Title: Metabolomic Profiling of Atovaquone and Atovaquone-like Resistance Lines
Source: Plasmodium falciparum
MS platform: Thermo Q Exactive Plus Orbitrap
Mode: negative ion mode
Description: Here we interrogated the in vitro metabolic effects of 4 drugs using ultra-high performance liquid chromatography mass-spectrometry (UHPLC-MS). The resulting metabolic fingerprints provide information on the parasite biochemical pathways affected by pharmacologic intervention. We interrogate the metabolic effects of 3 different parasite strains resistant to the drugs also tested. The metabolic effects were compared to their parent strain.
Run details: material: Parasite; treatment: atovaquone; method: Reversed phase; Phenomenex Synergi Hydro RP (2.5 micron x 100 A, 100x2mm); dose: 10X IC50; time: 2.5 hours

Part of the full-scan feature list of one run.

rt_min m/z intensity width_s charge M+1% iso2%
19.68 535.373 2.5e5 5 1 29 -
19.68 617.454 1.6e5 5 1 44 -
19.68 284.215 1.3e5 6 - - -
19.68 480.417 1.1e5 10 - - -
19.68 696.413 1.1e5 10 1 43 -
19.68 581.418 9.7e4 8 - - -
19.70 668.394 6.5e5 4 1 40 7
19.70 634.481 1.4e5 6 1 38 -
19.70 555.438 4.9e5 5 1 36 -
19.70 360.240 4.8e5 6 1 19 -
19.70 387.236 3.8e5 6 1 12 32
19.70 421.156 2.9e5 6 1 20 32
19.70 396.276 2.9e5 10 1 21 -
19.70 308.200 2.8e5 6 - - -
19.70 364.211 2.7e5 6 1 21 -
19.70 279.208 2.5e5 9 1 18 -
19.70 321.219 1.9e5 6 1 22 -
19.70 499.376 1.8e5 7 1 27 -
19.70 387.287 1.5e5 15 - - -
19.70 636.497 1.4e5 7 1 39 -
19.70 412.290 1.4e5 11 - - -
19.70 385.179 1.3e5 6 - - -
19.70 638.512 1.3e5 8 1 41 -
19.70 612.331 1.2e5 6 - - -
19.70 431.184 1.1e5 6 - - -
19.70 359.184 1.1e5 6 - - -
19.70 517.130 1.1e5 6 - - -
19.70 652.491 1.1e5 7 1 42 -
19.70 663.367 1.1e5 4 1 39 -
19.70 650.476 9.3e4 9 - - -
19.71 594.964 4.9e5 5 1 11 -
19.71 352.250 3.0e5 16 1 22 -
19.74 359.256 6.1e5 9 1 19 -
19.74 355.261 3.3e5 11 1 19 -
19.74 427.318 3.0e5 10 1 22 -
19.74 320.223 2.0e5 10 - - -
19.74 437.302 1.9e5 32 1 26 -
19.74 257.166 1.6e5 6 - - -
19.74 295.239 1.5e5 9 - - -
19.74 391.274 1.4e5 15 - - -
19.74 439.282 9.4e4 14 - - -
19.75 443.965 6.7e5 6 - - -
19.75 308.223 3.5e5 8 1 20 -
19.75 888.938 2.1e5 6 - - -
19.75 421.970 1.6e5 5 - - -
19.75 444.467 1.3e5 5 - - -
19.78 323.234 5.8e5 6 1 20 -
19.78 383.256 4.6e5 7 1 21 -
19.78 283.239 2.9e5 7 1 17 -
19.78 399.287 2.9e5 14 - - -
19.78 546.428 2.4e5 5 1 34 -
19.78 457.402 1.6e5 18 1 28 -
19.78 356.281 1.6e5 7 1 19 -
19.78 271.192 8.9e4 6 - - -
19.79 439.318 1.6e5 29 - - -
19.80 484.376 3.8e5 6 1 28 -
19.80 332.245 2.9e5 8 1 19 -
19.80 441.297 2.5e5 7 1 28 -
19.80 556.306 1.9e5 6 1 33 -
19.80 340.250 1.4e5 20 - - -
19.80 494.397 1.3e5 7 1 35 -
19.80 269.131 1.1e5 5 - - -
19.80 460.332 9.8e4 6 - - -
19.81 527.433 6.2e5 4 1 34 6
19.81 490.365 3.9e5 6 - - -
19.81 297.219 3.7e5 8 1 19 -
19.81 299.190 3.4e5 6 1 19 35
19.81 291.160 1.5e5 10 - - -
19.81 424.355 1.1e5 6 - - -
19.83 370.344 1.1e5 6 - - -
19.83 489.213 1.1e5 7 - - -
19.84 430.365 5.9e5 7 1 24 -
19.84 673.528 1.4e5 4 1 39 -
19.84 491.369 1.3e5 7 - - -
19.85 635.549 5.1e5 5 1 44 -
19.85 264.164 4.8e5 5 1 14 -
19.85 425.339 3.2e5 9 1 26 -
19.85 474.879 1.4e5 6 - - -
19.85 476.876 1.0e5 6 - - -
19.85 474.370 1.0e5 7 - - -
19.85 322.203 9.7e4 11 - - -
19.85 495.863 9.4e4 6 - - -
19.85 515.331 9.0e4 6 - - -
19.86 265.228 6.8e5 6 1 18 -
19.86 560.826 6.1e5 6 1 15 74
19.86 477.353 5.7e5 8 1 21 -
19.86 302.234 5.1e5 6 1 16 -
19.86 464.851 5.0e5 6 1 9 96
19.86 318.905 4.9e5 6 - - -
19.86 504.890 4.2e5 6 1 11 80
19.86 316.908 3.8e5 5 - - -
19.86 558.829 3.1e5 6 1 16 -
19.86 476.356 3.0e5 7 - - -
19.86 491.870 2.7e5 6 1 16 84
19.86 334.287 2.6e5 8 1 21 -
19.86 427.282 2.5e5 13 1 25 -
19.86 441.370 2.4e5 7 1 26 -
19.86 320.902 2.3e5 6 - - -
19.86 502.893 2.2e5 6 - - -
19.86 468.845 2.1e5 6 - - -
19.86 431.874 2.1e5 5 - - -
19.86 453.332 1.7e5 17 - - -
19.86 489.873 1.5e5 6 - - -
19.86 370.263 1.3e5 4 - - -
19.86 801.210 1.3e5 4 1 37 75
19.86 508.884 1.3e5 6 - - -
19.86 656.026 1.2e5 6 - - -
19.86 254.249 1.1e5 6 - - -
19.86 658.023 1.1e5 6 - - -
19.86 518.923 9.4e4 6 - - -
19.87 564.819 1.9e5 6 1 17 23
19.87 462.854 1.9e5 6 - - -
19.88 373.263 1.2e5 7 - - -
19.88 785.533 1.0e5 12 - - -
19.89 337.286 5.6e5 8 1 22 -
19.89 328.213 4.1e5 6 1 20 -
19.89 654.543 1.8e5 5 1 37 -
19.89 919.231 1.6e5 12 1 49 -
19.89 671.570 1.0e5 6 1 41 -
19.90 330.229 4.4e5 7 1 20 -
19.90 335.211 3.6e5 7 1 16 28
19.90 277.145 3.6e5 5 1 16 -
19.90 335.271 2.8e5 13 1 26 -
19.90 395.256 2.0e5 7 1 21 -
19.90 250.145 1.8e5 9 - - -
19.90 328.250 1.7e5 16 - - -
19.90 318.184 1.6e5 6 - - -
19.90 509.360 1.3e5 11 1 28 -
19.90 526.386 1.1e5 9 - - -
19.91 324.218 6.6e5 6 1 19 -
19.91 320.200 2.0e5 11 - - -
19.91 351.302 1.2e5 6 - - -
19.92 347.234 4.8e5 6 1 23 -
19.93 298.239 1.0e5 9 - - -
19.94 938.935 3.0e5 5 1 21 -
19.94 469.465 2.8e5 6 - - -
19.94 463.318 2.0e5 8 1 27 -
19.95 313.079 2.7e5 6 - - -
19.95 446.969 2.6e5 6 - - -
19.95 521.976 1.3e5 6 - - -
19.96 361.271 5.1e5 6 1 18 -
19.96 264.197 3.6e5 11 1 17 -
19.96 401.258 1.5e5 8 1 19 31
19.96 263.165 1.3e5 7 - - -
19.97 479.386 3.4e5 9 1 31 -
19.97 365.281 2.7e5 8 - - -
19.97 457.365 1.5e5 12 1 26 -
19.97 301.250 1.3e5 6 - - -
19.97 592.433 1.2e5 6 1 33 -
19.98 292.192 3.3e5 5 1 15 -
19.98 484.412 3.1e5 9 1 31 -
19.98 288.218 2.8e5 7 1 18 -
19.98 511.375 1.7e5 11 1 27 -
19.98 332.223 1.6e5 6 1 24 -
19.99 433.346 2.5e5 12 1 25 -
19.99 413.198 2.4e5 15 1 25 -
19.99 656.559 1.4e5 10 1 41 -
20.00 517.439 9.4e4 11 - - -
20.01 310.239 4.3e5 5 1 20 -
20.01 415.355 4.0e5 7 1 26 -
20.01 296.223 2.8e5 12 1 18 -
20.01 448.307 2.7e5 6 1 30 -
20.01 453.298 2.6e5 6 1 24 -
20.01 484.376 2.3e5 6 1 27 -
20.01 329.281 2.3e5 9 1 18 -
20.01 451.318 1.9e5 12 1 29 -
20.01 338.271 1.7e5 7 1 23 -
20.01 465.297 1.4e5 9 1 23 -
20.01 411.323 1.4e5 17 1 25 -
20.01 405.276 1.3e5 16 - - -
20.01 424.355 1.1e5 7 1 27 -
20.01 269.212 1.1e5 8 - - -
20.01 335.234 1.0e5 6 - - -
20.01 323.271 9.2e4 6 - - -
20.01 430.329 9.1e4 13 - - -
20.01 400.326 8.9e4 16 - - -
20.02 314.234 1.8e5 8 - - -
20.02 281.224 1.4e5 9 - - -
20.02 380.245 1.1e5 8 - - -
20.03 253.142 9.2e4 11 - - -
20.04 556.306 9.5e4 7 - - -
20.05 494.397 1.5e5 8 1 33 -
20.06 411.287 5.6e5 15 - - -
20.06 438.359 4.4e5 6 1 27 -
20.06 429.297 2.7e5 15 1 28 -
20.06 283.264 2.3e5 24 - - -
20.06 429.370 2.2e5 10 1 23 -
20.06 493.365 1.7e5 6 1 29 -
20.06 405.253 1.3e5 7 - - -
20.06 387.243 1.2e5 13 - - -
20.06 638.548 1.2e5 5 1 41 -
20.06 330.265 1.1e5 7 - - -
20.06 481.401 9.4e4 8 - - -
20.07 533.432 4.1e5 5 1 31 -
20.07 302.189 2.1e5 6 1 21 29
20.07 361.250 1.7e5 6 1 22 -
20.07 459.203 1.5e5 10 - - -
20.07 501.250 1.4e5 25 - - -
20.07 355.269 1.2e5 8 - - -
20.07 465.370 1.0e5 8 - - -
